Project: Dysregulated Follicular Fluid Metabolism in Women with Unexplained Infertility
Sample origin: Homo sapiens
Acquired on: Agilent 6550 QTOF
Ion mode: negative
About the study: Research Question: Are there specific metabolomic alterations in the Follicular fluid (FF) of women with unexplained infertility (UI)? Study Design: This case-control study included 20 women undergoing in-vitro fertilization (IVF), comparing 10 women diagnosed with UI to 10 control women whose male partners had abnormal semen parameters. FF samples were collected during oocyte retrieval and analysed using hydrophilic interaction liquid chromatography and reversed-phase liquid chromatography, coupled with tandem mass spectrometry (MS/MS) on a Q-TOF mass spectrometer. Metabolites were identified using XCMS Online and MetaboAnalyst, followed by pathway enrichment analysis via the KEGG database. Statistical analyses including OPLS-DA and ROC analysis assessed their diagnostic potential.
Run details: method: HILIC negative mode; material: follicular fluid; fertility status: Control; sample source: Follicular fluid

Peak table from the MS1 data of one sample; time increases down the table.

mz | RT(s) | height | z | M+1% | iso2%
562.118 | 757 | 5.2e2 | - | - | -
442.564 | 757 | 5.0e2 | - | - | -
367.109 | 757 | 3.7e2 | - | - | -
254.039 | 759 | 1.0e3 | - | - | -
245.088 | 759 | 5.0e2 | - | - | -
378.086 | 759 | 3.7e2 | - | - | -
193.049 | 761 | 9.4e2 | - | - | -
178.034 | 761 | 4.1e2 | - | - | -
400.996 | 761 | 3.4e2 | - | - | -
515.554 | 761 | 3.4e2 | - | - | -
154.056 | 761 | 3.0e2 | - | - | -
212.962 | 762 | 8.7e2 | - | - | -
309.041 | 762 | 5.1e2 | - | - | -
114.999 | 762 | 4.9e2 | - | - | -
255.011 | 762 | 4.7e2 | - | - | -
179.048 | 762 | 4.7e2 | - | - | -
562.109 | 762 | 4.1e2 | - | - | -
278.063 | 762 | 3.7e2 | - | - | -
297.077 | 763 | 5.7e2 | - | - | -
291.027 | 763 | 5.5e2 | - | - | -
220.057 | 763 | 4.7e2 | - | - | -
245.037 | 763 | 4.5e2 | - | - | -
526.140 | 763 | 3.1e2 | - | - | -
501.059 | 763 | 3.0e2 | - | - | -
401.123 | 764 | 3.8e2 | - | - | -
231.925 | 764 | 3.7e2 | - | - | -
135.890 | 764 | 3.7e2 | - | - | -
330.077 | 764 | 3.6e2 | - | - | -
157.859 | 764 | 3.4e2 | - | - | -
351.115 | 764 | 3.3e2 | - | - | -
617.058 | 764 | 3.1e2 | - | - | -
138.856 | 765 | 4.0e2 | - | - | -
187.066 | 765 | 3.9e2 | - | - | -
209.061 | 765 | 3.7e2 | - | - | -
343.103 | 765 | 3.5e2 | - | - | -
170.015 | 765 | 3.2e2 | - | - | -
125.895 | 765 | 3.2e2 | - | - | -
146.041 | 768 | 4.5e2 | - | - | -
415.103 | 768 | 4.0e2 | - | - | -
149.042 | 770 | 1.7e3 | - | - | -
238.045 | 770 | 7.1e2 | - | - | -
412.105 | 770 | 5.2e2 | - | - | -
332.063 | 770 | 5.0e2 | - | - | -
436.564 | 770 | 4.8e2 | - | - | -
128.888 | 770 | 4.4e2 | - | - | -
165.017 | 770 | 4.0e2 | - | - | -
516.057 | 770 | 3.9e2 | - | - | -
173.838 | 770 | 3.5e2 | - | - | -
312.902 | 770 | 3.3e2 | - | - | -
431.121 | 772 | 5.7e2 | - | - | -
404.137 | 772 | 3.9e2 | - | - | -
303.106 | 772 | 3.0e2 | - | - | -
331.098 | 773 | 1.4e3 | - | - | -
349.077 | 773 | 5.4e2 | - | - | -
187.070 | 773 | 5.0e2 | - | - | -
343.099 | 773 | 4.9e2 | - | - | -
223.042 | 773 | 4.7e2 | - | - | -
196.806 | 774 | 1.3e3 | - | - | -
375.094 | 774 | 6.5e2 | - | - | -
277.046 | 774 | 6.4e2 | - | - | -
333.098 | 774 | 5.5e2 | - | - | -
276.925 | 774 | 5.2e2 | - | - | -
218.060 | 774 | 5.0e2 | - | - | -
217.028 | 774 | 4.2e2 | - | - | -
219.043 | 774 | 4.2e2 | - | - | -
365.042 | 774 | 3.7e2 | - | - | -
371.096 | 775 | 8.0e2 | - | - | -
402.129 | 775 | 7.4e2 | - | - | -
425.080 | 775 | 7.0e2 | - | - | -
330.073 | 775 | 4.9e2 | - | - | -
460.162 | 775 | 3.9e2 | - | - | -
254.037 | 778 | 9.5e2 | - | - | -
200.800 | 778 | 8.9e2 | - | - | -
147.025 | 778 | 5.9e2 | - | - | -
223.037 | 778 | 5.1e2 | - | - | -
378.087 | 778 | 4.1e2 | - | - | -
444.064 | 778 | 3.9e2 | - | - | -
274.086 | 778 | 3.6e2 | - | - | -
191.015 | 781 | 1.2e3 | - | - | -
395.089 | 781 | 6.1e2 | - | - | -
488.158 | 781 | 4.5e2 | - | - | -
135.046 | 781 | 3.7e2 | - | - | -
339.116 | 781 | 3.4e2 | - | - | -
261.050 | 783 | 8.4e2 | - | - | -
335.121 | 783 | 6.8e2 | - | - | -
502.062 | 783 | 4.1e2 | - | - | -
317.022 | 784 | 5.7e2 | - | - | -
474.160 | 784 | 4.2e2 | - | - | -
185.872 | 784 | 4.1e2 | - | - | -
363.133 | 784 | 3.6e2 | - | - | -
450.092 | 784 | 3.6e2 | - | - | -
109.025 | 785 | 3.3e2 | - | - | -
115.000 | 786 | 6.0e2 | - | - | -
273.031 | 786 | 5.5e2 | - | - | -
306.055 | 786 | 5.5e2 | - | - | -
643.106 | 786 | 4.0e2 | - | - | -
179.836 | 786 | 3.5e2 | - | - | -
516.559 | 789 | 6.5e2 | - | - | -
223.041 | 789 | 5.2e2 | - | - | -
260.913 | 789 | 4.7e2 | - | - | -
401.071 | 789 | 4.3e2 | - | - | -
186.869 | 792 | 1.1e3 | - | - | -
254.032 | 792 | 6.7e2 | - | - | -
154.995 | 792 | 5.5e2 | - | - | -
433.164 | 792 | 4.7e2 | - | - | -
334.135 | 792 | 4.4e2 | - | - | -
474.203 | 792 | 4.3e2 | - | - | -
323.061 | 792 | 3.9e2 | - | - | -
255.227 | 792 | 3.3e2 | - | - | -
341.065 | 793 | 6.9e2 | - | - | -
321.070 | 793 | 6.8e2 | - | - | -
419.117 | 793 | 5.4e2 | - | - | -
474.165 | 793 | 4.2e2 | - | - | -
113.021 | 793 | 4.1e2 | - | - | -
238.907 | 793 | 3.9e2 | - | - | -
544.212 | 793 | 3.2e2 | - | - | -
196.033 | 793 | 3.2e2 | - | - | -
225.037 | 794 | 8.2e2 | - | - | -
395.093 | 794 | 6.8e2 | - | - | -
255.010 | 794 | 5.3e2 | - | - | -
360.096 | 794 | 4.6e2 | - | - | -
273.068 | 795 | 5.3e2 | - | - | -
111.041 | 795 | 4.8e2 | - | - | -
378.083 | 795 | 4.3e2 | - | - | -
343.099 | 795 | 3.8e2 | - | - | -
305.050 | 795 | 3.6e2 | - | - | -
101.021 | 796 | 5.6e2 | - | - | -
437.070 | 796 | 4.4e2 | - | - | -
524.559 | 796 | 4.4e2 | - | - | -
428.116 | 796 | 3.5e2 | - | - | -
431.117 | 797 | 7.8e2 | - | - | -
333.099 | 797 | 6.5e2 | - | - | -
291.032 | 797 | 6.2e2 | - | - | -
237.093 | 797 | 5.6e2 | - | - | -
136.031 | 797 | 3.6e2 | - | - | -
405.172 | 798 | 4.2e2 | - | - | -
450.561 | 798 | 3.7e2 | - | - | -
143.029 | 798 | 3.7e2 | - | - | -
119.031 | 799 | 8.2e2 | - | - | -
192.053 | 799 | 7.2e2 | - | - | -
473.165 | 799 | 5.1e2 | - | - | -
502.201 | 799 | 5.1e2 | - | - | -
177.902 | 799 | 4.6e2 | - | - | -
449.089 | 799 | 4.3e2 | - | - | -
370.114 | 799 | 4.0e2 | - | - | -
329.081 | 802 | 8.1e2 | - | - | -
287.063 | 802 | 6.6e2 | - | - | -
419.116 | 802 | 5.9e2 | - | - | -
123.898 | 802 | 4.9e2 | - | - | -
424.085 | 802 | 4.4e2 | - | - | -
501.161 | 802 | 4.2e2 | - | - | -
215.026 | 805 | 9.0e2 | - | - | -
530.193 | 805 | 6.1e2 | - | - | -
109.027 | 805 | 4.8e2 | - | - | -
574.269 | 805 | 3.6e2 | - | - | -
219.044 | 806 | 4.5e2 | - | - | -
292.095 | 806 | 4.2e2 | - | - | -
361.094 | 807 | 7.5e2 | - | - | -
297.074 | 807 | 4.7e2 | - | - | -
129.052 | 807 | 4.6e2 | - | - | -
282.035 | 808 | 1.3e3 | - | - | -
254.039 | 808 | 9.2e2 | - | - | -
277.047 | 808 | 7.6e2 | - | - | -
473.172 | 808 | 5.7e2 | - | - | -
419.074 | 808 | 5.0e2 | - | - | -
217.025 | 808 | 4.7e2 | - | - | -
404.133 | 808 | 3.8e2 | - | - | -
278.067 | 808 | 3.4e2 | - | - | -
496.060 | 808 | 3.0e2 | - | - | -
157.859 | 808 | 3.0e2 | - | - | -
128.889 | 808 | 3.0e2 | - | - | -
371.898 | 809 | 1.4e3 | - | - | -
529.238 | 809 | 7.4e2 | - | - | -
238.047 | 809 | 4.7e2 | - | - | -
187.067 | 809 | 4.7e2 | - | - | -
173.838 | 809 | 4.0e2 | - | - | -
450.062 | 810 | 4.9e2 | - | - | -
502.061 | 810 | 4.4e2 | - | - | -
188.053 | 810 | 4.0e2 | - | - | -
396.101 | 811 | 5.4e2 | - | - | -
401.123 | 811 | 4.7e2 | - | - | -
332.068 | 811 | 4.7e2 | - | - | -
236.068 | 811 | 3.6e2 | - | - | -
372.096 | 811 | 3.5e2 | - | - | -
154.865 | 811 | 3.5e2 | - | - | -
433.060 | 814 | 4.4e2 | - | - | -
601.235 | 814 | 3.2e2 | - | - | -
574.265 | 814 | 3.1e2 | - | - | -
339.028 | 814 | 3.1e2 | - | - | -
165.035 | 817 | 1.2e3 | - | - | -
356.988 | 817 | 7.1e2 | - | - | -
292.099 | 817 | 6.0e2 | - | - | -
268.078 | 817 | 5.5e2 | - | - | -
263.884 | 817 | 5.1e2 | - | - | -
421.088 | 817 | 5.0e2 | - | - | -
310.092 | 817 | 4.5e2 | - | - | -
132.026 | 817 | 4.4e2 | - | - | -
305.113 | 817 | 3.6e2 | - | - | -
383.171 | 818 | 6.0e2 | - | - | -
328.012 | 818 | 3.4e2 | - | - | -
504.199 | 818 | 3.2e2 | - | - | -
532.191 | 818 | 3.1e2 | - | - | -
444.094 | 818 | 3.0e2 | - | - | -
122.021 | 819 | 5.0e2 | - | - | -
170.012 | 819 | 4.6e2 | - | - | -
367.053 | 819 | 4.3e2 | - | - | -
445.176 | 819 | 3.4e2 | - | - | -
251.031 | 820 | 1.1e3 | - | - | -
412.107 | 820 | 7.1e2 | - | - | -
461.154 | 820 | 6.0e2 | - | - | -
135.891 | 820 | 4.8e2 | - | - | -
232.919 | 820 | 4.5e2 | - | - | -
311.163 | 820 | 3.4e2 | - | - | -
306.056 | 821 | 6.0e2 | - | - | -
298.028 | 821 | 4.9e2 | - | - | -
330.076 | 821 | 4.6e2 | - | - | -
221.897 | 821 | 4.2e2 | - | - | -
179.836 | 821 | 3.4e2 | - | - | -
208.928 | 822 | 8.6e2 | - | - | -
192.055 | 822 | 5.8e2 | - | - | -
263.101 | 822 | 5.5e2 | - | - | -
162.039 | 822 | 5.2e2 | - | - | -
317.018 | 822 | 4.5e2 | - | - | -
219.043 | 822 | 3.8e2 | - | - | -
231.927 | 822 | 3.7e2 | - | - | -
363.130 | 822 | 3.5e2 | - | - | -
475.167 | 822 | 3.4e2 | - | - | -
375.091 | 823 | 7.4e2 | - | - | -
233.999 | 823 | 5.2e2 | - | - | -
387.090 | 823 | 4.0e2 | - | - | -
429.072 | 823 | 3.1e2 | - | - | -
337.919 | 826 | 9.8e2 | - | - | -
174.051 | 826 | 6.6e2 | - | - | -
354.140 | 826 | 6.5e2 | - | - | -
442.565 | 826 | 5.2e2 | - | - | -
661.318 | 826 | 3.9e2 | - | - | -
399.106 | 826 | 3.6e2 | - | - | -
402.128 | 828 | 1.0e3 | - | - | -
333.101 | 828 | 8.6e2 | - | - | -
263.046 | 828 | 4.2e2 | - | - | -
150.885 | 828 | 4.1e2 | - | - | -
443.166 | 828 | 3.6e2 | - | - | -
255.011 | 828 | 3.4e2 | - | - | -
128.007 | 829 | 8.0e2 | - | - | -
314.140 | 829 | 4.0e2 | - | - | -
229.114 | 829 | 3.3e2 | - | - | -
200.800 | 830 | 8.8e2 | - | - | -
146.022 | 830 | 6.0e2 | - | - | -
421.087 | 830 | 5.1e2 | - | - | -
203.051 | 830 | 5.0e2 | - | - | -
501.058 | 830 | 4.5e2 | - | - | -
390.115 | 831 | 9.6e2 | - | - | -
330.072 | 831 | 5.5e2 | - | - | -
369.095 | 831 | 5.0e2 | - | - | -
318.052 | 831 | 4.2e2 | - | - | -
211.969 | 832 | 5.8e2 | - | - | -
254.017 | 832 | 5.2e2 | - | - | -
352.111 | 832 | 3.7e2 | - | - | -
320.084 | 832 | 3.5e2 | - | - | -
215.025 | 833 | 7.8e2 | - | - | -
177.903 | 833 | 4.5e2 | - | - | -
217.040 | 833 | 4.1e2 | - | - | -
474.161 | 833 | 3.8e2 | - | - | -
118.978 | 833 | 3.7e2 | - | - | -
209.024 | 833 | 3.4e2 | - | - | -
166.043 | 833 | 3.0e2 | - | - | -
487.055 | 834 | 7.8e2 | - | - | -
147.005 | 834 | 5.9e2 | - | - | -
378.088 | 834 | 5.3e2 | - | - | -
419.072 | 834 | 4.9e2 | - | - | -
332.106 | 834 | 4.1e2 | - | - | -
617.056 | 834 | 3.7e2 | - | - | -
433.061 | 834 | 3.5e2 | - | - | -
220.059 | 838 | 8.2e2 | - | - | -
518.055 | 838 | 5.8e2 | - | - | -
455.204 | 838 | 5.0e2 | - | - | -
255.012 | 838 | 4.9e2 | - | - | -
308.092 | 838 | 4.8e2 | - | - | -
515.051 | 838 | 4.6e2 | - | - | -
532.193 | 838 | 3.1e2 | - | - | -
339.027 | 838 | 3.0e2 | - | - | -
238.045 | 840 | 6.7e2 | - | - | -
261.047 | 840 | 5.8e2 | - | - | -
261.886 | 840 | 4.8e2 | - | - | -
574.268 | 840 | 4.6e2 | - | - | -
405.100 | 840 | 4.2e2 | - | - | -
243.055 | 840 | 4.1e2 | - | - | -
415.099 | 840 | 3.8e2 | - | - | -
397.164 | 840 | 3.8e2 | - | - | -
365.035 | 840 | 3.8e2 | - | - | -
296.025 | 840 | 3.2e2 | - | - | -
171.013 | 841 | 7.3e2 | - | - | -
218.061 | 841 | 5.7e2 | - | - | -
276.925 | 841 | 4.5e2 | - | - | -
354.050 | 842 | 7.5e2 | - | - | -
375.097 | 842 | 7.2e2 | - | - | -
524.561 | 842 | 5.4e2 | - | - | -
424.084 | 842 | 4.2e2 | - | - | -
309.107 | 842 | 4.1e2 | - | - | -
343.064 | 842 | 3.9e2 | - | - | -
443.162 | 842 | 3.5e2 | - | - | -
113.021 | 842 | 3.5e2 | - | - | -
643.106 | 842 | 3.0e2 | - | - | -
473.166 | 843 | 7.0e2 | - | - | -
208.907 | 843 | 5.6e2 | - | - | -
279.065 | 843 | 4.9e2 | - | - | -
278.060 | 843 | 4.6e2 | - | - | -
297.079 | 844 | 6.6e2 | - | - | -
298.024 | 844 | 4.8e2 | - | - | -
174.010 | 844 | 4.4e2 | - | - | -
457.179 | 845 | 6.1e2 | - | - | -
473.069 | 845 | 4.9e2 | - | - | -
429.069 | 845 | 4.6e2 | - | - | -
370.108 | 845 | 4.1e2 | - | - | -
128.888 | 845 | 3.6e2 | - | - | -
399.108 | 845 | 3.2e2 | - | - | -
232.057 | 846 | 6.3e2 | - | - | -
332.065 | 846 | 5.4e2 | - | - | -
433.164 | 846 | 5.4e2 | - | - | -
150.885 | 846 | 4.5e2 | - | - | -
504.203 | 846 | 3.6e2 | - | - | -
121.026 | 846 | 3.6e2 | - | - | -
402.132 | 850 | 1.1e3 | - | - | -
147.026 | 850 | 6.1e2 | - | - | -
263.884 | 850 | 3.8e2 | - | - | -
118.977 | 850 | 3.3e2 | - | - | -
601.230 | 850 | 3.1e2 | - | - | -
404.136 | 852 | 5.1e2 | - | - | -
219.042 | 852 | 5.0e2 | - | - | -
334.137 | 852 | 5.0e2 | - | - | -
405.173 | 852 | 3.9e2 | - | - | -
352.110 | 852 | 3.4e2 | - | - | -
209.059 | 852 | 3.1e2 | - | - | -
516.046 | 852 | 3.0e2 | - | - | -
317.021 | 853 | 6.2e2 | - | - | -
306.057 | 853 | 5.6e2 | - | - | -
260.810 | 853 | 5.5e2 | - | - | -
401.121 | 853 | 4.2e2 | - | - | -
203.794 | 854 | 9.3e2 | - | - | -
321.067 | 854 | 7.1e2 | - | - | -
175.835 | 854 | 4.8e2 | - | - | -
177.906 | 854 | 3.8e2 | - | - | -
574.269 | 854 | 3.2e2 | - | - | -
108.042 | 855 | 1.0e3 | - | - | -
402.127 | 855 | 8.2e2 | - | - | -
299.946 | 855 | 7.8e2 | - | - | -
208.926 | 855 | 7.5e2 | - | - | -
544.209 | 855 | 3.3e2 | - | - | -
136.031 | 856 | 6.2e2 | - | - | -
365.043 | 856 | 4.4e2 | - | - | -
178.031 | 856 | 4.3e2 | - | - | -
433.168 | 857 | 5.5e2 | - | - | -
367.057 | 857 | 4.9e2 | - | - | -
229.114 | 857 | 4.8e2 | - | - | -
273.029 | 857 | 4.3e2 | - | - | -
222.054 | 857 | 3.6e2 | - | - | -
633.109 | 857 | 3.5e2 | - | - | -
329.011 | 857 | 3.0e2 | - | - | -
351.117 | 857 | 3.0e2 | - | - | -
189.018 | 858 | 1.3e3 | - | - | -
193.048 | 858 | 1.1e3 | - | - | -
290.058 | 858 | 9.6e2 | - | - | -
237.056 | 858 | 9.4e2 | - | - | -
391.090 | 858 | 9.2e2 | - | - | -
361.096 | 858 | 8.1e2 | - | - | -
278.061 | 858 | 4.4e2 | - | - | -
375.890 | 858 | 4.2e2 | - | - | -
387.096 | 858 | 3.7e2 | - | - | -
174.007 | 858 | 3.6e2 | - | - | -
231.927 | 858 | 3.6e2 | - | - | -
192.050 | 858 | 3.3e2 | - | - | -
391.097 | 861 | 8.0e2 | - | - | -
292.094 | 861 | 5.1e2 | - | - | -
153.015 | 861 | 4.5e2 | - | - | -
277.047 | 864 | 8.0e2 | - | - | -
318.088 | 864 | 6.6e2 | - | - | -
487.053 | 864 | 6.2e2 | - | - | -
378.083 | 864 | 5.1e2 | - | - | -
123.898 | 864 | 3.0e2 | - | - | -
192.958 | 865 | 5.4e2 | - | - | -
404.129 | 865 | 4.8e2 | - | - | -
279.067 | 865 | 4.1e2 | - | - | -
177.903 | 865 | 3.8e2 | - | - | -
309.107 | 865 | 3.4e2 | - | - | -
363.133 | 865 | 3.1e2 | - | - | -
333.101 | 866 | 7.1e2 | - | - | -
354.141 | 866 | 6.2e2 | - | - | -
481.222 | 866 | 4.8e2 | - | - | -
433.163 | 866 | 4.7e2 | - | - | -
301.944 | 866 | 3.6e2 | - | - | -
445.176 | 866 | 3.5e2 | - | - | -
516.213 | 866 | 3.3e2 | - | - | -
275.045 | 867 | 1.2e3 | - | - | -
132.993 | 867 | 1.1e3 | - | - | -
198.950 | 867 | 7.4e2 | - | - | -
335.119 | 867 | 6.1e2 | - | - | -
317.024 | 867 | 5.2e2 | - | - | -
349.076 | 867 | 4.9e2 | - | - | -
332.104 | 867 | 4.6e2 | - | - | -
110.021 | 867 | 4.5e2 | - | - | -
